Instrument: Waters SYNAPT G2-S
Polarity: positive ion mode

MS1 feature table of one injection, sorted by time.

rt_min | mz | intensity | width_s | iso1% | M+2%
4.88 | 223.169 | 4.2e2 | 36 | - | -
4.88 | 278.103 | 3.1e2 | 28 | - | -
4.88 | 103.956 | 2.9e2 | 64 | - | -
4.88 | 138.990 | 2.4e2 | 59 | - | -
4.96 | 289.103 | 1.6e3 | 16 | - | -
4.96 | 191.106 | 1.6e3 | 28 | - | -
4.96 | 151.076 | 1.6e3 | 16 | - | -
4.96 | 149.096 | 1.2e3 | 16 | - | -
4.96 | 327.167 | 9.0e2 | 36 | - | -
4.96 | 120.082 | 7.2e2 | 20 | - | -
4.96 | 476.247 | 6.5e2 | 28 | - | -
4.96 | 116.951 | 4.3e2 | 51 | - | -
4.96 | 343.136 | 4.2e2 | 35 | - | -
4.96 | 195.088 | 4.1e2 | 23 | - | -
4.96 | 220.112 | 3.3e2 | 56 | - | -
4.96 | 145.930 | 2.8e2 | 44 | - | -
4.96 | 225.109 | 2.4e2 | 41 | - | -
4.96 | 130.008 | 2.0e2 | 36 | - | -
5.02 | 346.182 | 7.0e2 | 36 | - | -
5.02 | 142.967 | 6.5e2 | 116 | - | -
5.02 | 411.237 | 5.0e2 | 21 | - | -
5.02 | 449.144 | 4.2e2 | 40 | - | -
5.02 | 116.975 | 4.1e2 | 68 | - | -
5.02 | 193.917 | 3.6e2 | 44 | - | -
5.02 | 213.110 | 2.7e2 | 23 | - | -
5.10 | 286.142 | 1.8e3 | 13 | - | -
5.10 | 427.232 | 9.9e2 | 24 | - | -
5.10 | 159.957 | 9.7e2 | 129 | - | -
5.10 | 282.219 | 4.4e2 | 40 | - | -
5.10 | 291.157 | 4.2e2 | 28 | - | -
5.10 | 261.131 | 3.4e2 | 64 | - | -
5.15 | 233.077 | 1.9e3 | 16 | - | -
5.15 | 383.132 | 1.6e3 | 16 | - | -
5.15 | 429.172 | 1.5e3 | 20 | - | -
5.15 | 317.143 | 4.0e2 | 28 | - | -
5.15 | 196.096 | 3.7e2 | 33 | - | -
5.15 | 184.885 | 3.7e2 | 69 | - | -
5.23 | 217.158 | 1.4e3 | 23 | - | -
5.23 | 370.221 | 1.4e3 | 20 | - | -
5.23 | 149.023 | 1.1e3 | 20 | - | -
5.23 | 245.164 | 7.6e2 | 28 | - | -
5.23 | 214.918 | 4.6e2 | 59 | - | -
5.23 | 196.913 | 4.4e2 | 28 | - | -
5.23 | 181.933 | 3.6e2 | 72 | - | -
5.23 | 111.969 | 2.4e2 | 52 | - | -
5.29 | 168.102 | 2.2e3 | 36 | - | -
5.29 | 567.297 | 3.5e2 | 20 | - | -
5.35 | 349.200 | 2.1e3 | 23 | - | -
5.35 | 407.129 | 1.4e3 | 23 | - | -
5.35 | 313.179 | 1.3e3 | 20 | - | -
5.35 | 331.191 | 1.1e3 | 12 | - | -
5.35 | 285.183 | 9.0e2 | 15 | - | -
5.35 | 331.210 | 6.5e2 | 48 | - | -
5.35 | 316.212 | 6.1e2 | 20 | - | -
5.35 | 192.949 | 5.3e2 | 129 | - | -
5.35 | 237.934 | 4.6e2 | 44 | - | -
5.35 | 172.070 | 4.6e2 | 16 | - | -
5.35 | 156.042 | 4.2e2 | 72 | - | -
5.35 | 166.959 | 2.0e2 | 24 | - | -
5.42 | 175.076 | 1.2e3 | 28 | - | -
5.42 | 112.956 | 1.0e3 | 137 | - | -
5.42 | 167.918 | 7.9e2 | 64 | - | -
5.42 | 130.967 | 7.9e2 | 137 | - | -
5.42 | 250.900 | 5.1e2 | 44 | - | -
5.42 | 117.959 | 3.7e2 | 109 | - | -
5.42 | 149.908 | 2.1e2 | 40 | - | -
5.48 | 137.096 | 1.5e3 | 21 | - | -
5.48 | 245.080 | 1.1e3 | 28 | - | -
5.48 | 107.050 | 1.0e3 | 25 | - | -
5.48 | 201.956 | 7.9e2 | 45 | - | -
5.48 | 117.935 | 7.0e2 | 189 | - | -
5.48 | 298.171 | 3.4e2 | 36 | - | -
5.56 | 425.141 | 1.6e3 | 45 | - | -
5.56 | 239.059 | 1.2e3 | 32 | - | -
5.62 | 249.149 | 2.4e3 | 20 | - | -
5.62 | 233.154 | 2.4e3 | 16 | - | -
5.62 | 203.143 | 2.0e3 | 20 | - | -
5.62 | 191.143 | 1.8e3 | 15 | - | -
5.62 | 189.128 | 1.6e3 | 86 | - | -
5.62 | 251.164 | 1.4e3 | 20 | - | -
5.62 | 197.132 | 8.2e2 | 28 | - | -
5.70 | 227.128 | 2.4e3 | 24 | - | -
5.70 | 125.096 | 1.3e3 | 28 | - | -
5.76 | 269.136 | 1.3e3 | 25 | - | -
5.76 | 231.101 | 9.5e2 | 15 | - | -
5.81 | 327.168 | 2.1e3 | 25 | - | -
5.81 | 311.146 | 2.0e3 | 15 | - | -
5.81 | 431.187 | 1.6e3 | 25 | - | -
5.81 | 530.247 | 1.1e3 | 17 | - | -
5.81 | 239.090 | 1.0e3 | 24 | - | -
5.81 | 309.132 | 6.6e2 | 20 | - | -
5.90 | 423.164 | 1.3e3 | 25 | - | -
5.90 | 472.156 | 7.6e2 | 22 | - | -
5.95 | 217.123 | 1.9e3 | 41 | - | -
5.95 | 205.122 | 1.3e3 | 49 | - | -
5.95 | 236.169 | 1.0e3 | 57 | - | -
5.95 | 126.092 | 9.1e2 | 17 | - | -
6.03 | 478.170 | 2.3e3 | 41 | - | -
6.03 | 239.164 | 2.1e3 | 29 | - | -
6.03 | 401.177 | 1.8e3 | 17 | - | -
6.03 | 409.182 | 1.4e3 | 70 | - | -
6.03 | 301.075 | 8.4e2 | 24 | - | -
6.03 | 481.216 | 7.8e2 | 22 | - | -
6.03 | 414.269 | 7.0e2 | 91 | - | -
6.09 | 167.107 | 2.2e3 | 37 | - | -
6.09 | 385.147 | 2.0e3 | 37 | - | -
6.09 | 471.218 | 1.5e3 | 37 | - | -
6.09 | 175.148 | 1.3e3 | 74 | - | -
6.09 | 467.189 | 1.3e3 | 46 | - | -
6.09 | 397.184 | 1.1e3 | 46 | - | -
6.09 | 141.018 | 8.3e2 | 34 | - | -
6.17 | 237.110 | 2.0e3 | 49 | - | -
6.17 | 215.144 | 1.7e3 | 24 | - | -
6.17 | 319.201 | 1.5e3 | 20 | - | -
6.17 | 107.086 | 1.4e3 | 83 | - | -
6.17 | 642.262 | 1.2e3 | 29 | - | -
6.17 | 169.102 | 9.6e2 | 94 | - | -
6.23 | 205.159 | 2.3e3 | 29 | - | -
6.23 | 223.169 | 1.9e3 | 66 | - | -
6.23 | 379.174 | 1.1e3 | 37 | - | -
6.23 | 159.081 | 6.9e2 | 32 | - | -
6.29 | 203.070 | 1.9e3 | 25 | - | -
6.29 | 325.198 | 1.8e3 | 29 | - | -
6.29 | 105.070 | 1.7e3 | 79 | - | -
6.29 | 281.173 | 1.5e3 | 32 | - | -
6.29 | 157.101 | 1.3e3 | 41 | - | -
6.29 | 171.117 | 1.2e3 | 66 | - | -
6.29 | 346.201 | 1.1e3 | 44 | - | -
6.29 | 211.148 | 1.1e3 | 46 | - | -
6.29 | 143.086 | 1.1e3 | 66 | - | -
6.29 | 141.070 | 1.0e3 | 70 | - | -
6.29 | 152.063 | 9.4e2 | 49 | - | -
6.29 | 155.086 | 8.3e2 | 46 | - | -
6.29 | 185.115 | 7.6e2 | 52 | - | -
6.37 | 166.086 | 2.3e3 | 29 | - | -
6.37 | 319.151 | 1.9e3 | 58 | - | -
6.37 | 435.162 | 1.8e3 | 50 | - | -
6.37 | 213.164 | 1.7e3 | 58 | - | -
6.37 | 395.240 | 1.5e3 | 29 | - | -
6.37 | 118.066 | 1.4e3 | 78 | - | -
6.37 | 177.128 | 1.4e3 | 71 | - | -
6.37 | 307.152 | 1.3e3 | 66 | - | -
6.37 | 389.193 | 1.3e3 | 34 | - | -
6.37 | 249.186 | 1.1e3 | 61 | - | -
6.37 | 129.069 | 1.0e3 | 74 | - | -
6.37 | 276.129 | 9.2e2 | 29 | - | -
6.43 | 275.124 | 1.5e3 | 41 | - | -
6.43 | 128.062 | 1.4e3 | 50 | - | -
6.43 | 163.112 | 1.4e3 | 41 | - | -
6.43 | 219.138 | 1.2e3 | 73 | - | -
6.43 | 195.138 | 1.2e3 | 50 | - | -
6.43 | 233.078 | 8.8e2 | 46 | - | -
6.43 | 173.096 | 7.7e2 | 57 | - | -
6.52 | 335.222 | 2.2e3 | 45 | - | -
6.52 | 395.205 | 2.0e3 | 37 | - | -
6.52 | 377.194 | 1.9e3 | 13 | - | -
6.52 | 427.193 | 1.8e3 | 34 | - | -
6.52 | 233.117 | 1.6e3 | 58 | - | -
6.52 | 109.101 | 1.4e3 | 66 | - | -
6.52 | 137.060 | 1.1e3 | 22 | - | -
6.52 | 259.169 | 9.5e2 | 66 | - | -
6.52 | 273.185 | 8.3e2 | 58 | - | -
6.58 | 263.163 | 1.9e3 | 46 | - | -
6.58 | 245.154 | 1.7e3 | 53 | - | -
6.58 | 261.147 | 1.5e3 | 86 | - | -
6.58 | 344.187 | 1.4e3 | 41 | - | -
6.58 | 314.173 | 1.4e3 | 58 | - | -
6.58 | 277.178 | 1.1e3 | 42 | - | -
6.58 | 333.205 | 9.0e2 | 37 | - | -
6.66 | 315.195 | 2.3e3 | 20 | - | -
6.66 | 138.055 | 2.1e3 | 20 | - | -
6.66 | 345.206 | 1.5e3 | 25 | - | -
6.66 | 531.217 | 1.5e3 | 29 | - | -
6.66 | 291.156 | 1.2e3 | 33 | - | -
6.66 | 293.173 | 1.1e3 | 93 | - | -
6.66 | 393.189 | 8.1e2 | 29 | - | -
6.72 | 483.218 | 2.3e3 | 29 | - | -
6.72 | 536.251 | 2.0e3 | 20 | - | -
6.72 | 407.204 | 1.6e3 | 33 | - | -
6.72 | 193.122 | 1.5e3 | 49 | - | -
6.72 | 289.179 | 1.4e3 | 41 | - | -
6.72 | 249.184 | 1.4e3 | 37 | - | -
6.72 | 301.141 | 1.1e3 | 37 | - | -
6.72 | 493.240 | 7.2e2 | 52 | - | -
6.72 | 319.225 | 6.6e2 | 41 | - | -
6.78 | 535.249 | 2.4e3 | 33 | - | -
6.78 | 375.214 | 2.4e3 | 24 | - | -
6.78 | 279.157 | 2.3e3 | 63 | - | -
6.78 | 194.118 | 2.1e3 | 20 | - | -
6.78 | 227.126 | 1.8e3 | 20 | - | -
6.78 | 351.215 | 1.7e3 | 49 | - | -
6.78 | 463.193 | 1.7e3 | 33 | - | -
6.78 | 337.162 | 1.6e3 | 54 | - | -
6.78 | 217.159 | 1.5e3 | 78 | - | -
6.78 | 137.133 | 1.5e3 | 29 | - | -
6.78 | 247.169 | 1.4e3 | 83 | - | -
6.78 | 309.168 | 1.4e3 | 74 | - | -
6.78 | 319.189 | 1.3e3 | 42 | - | -
6.78 | 537.263 | 1.2e3 | 61 | - | -
6.78 | 333.168 | 1.2e3 | 37 | - | -
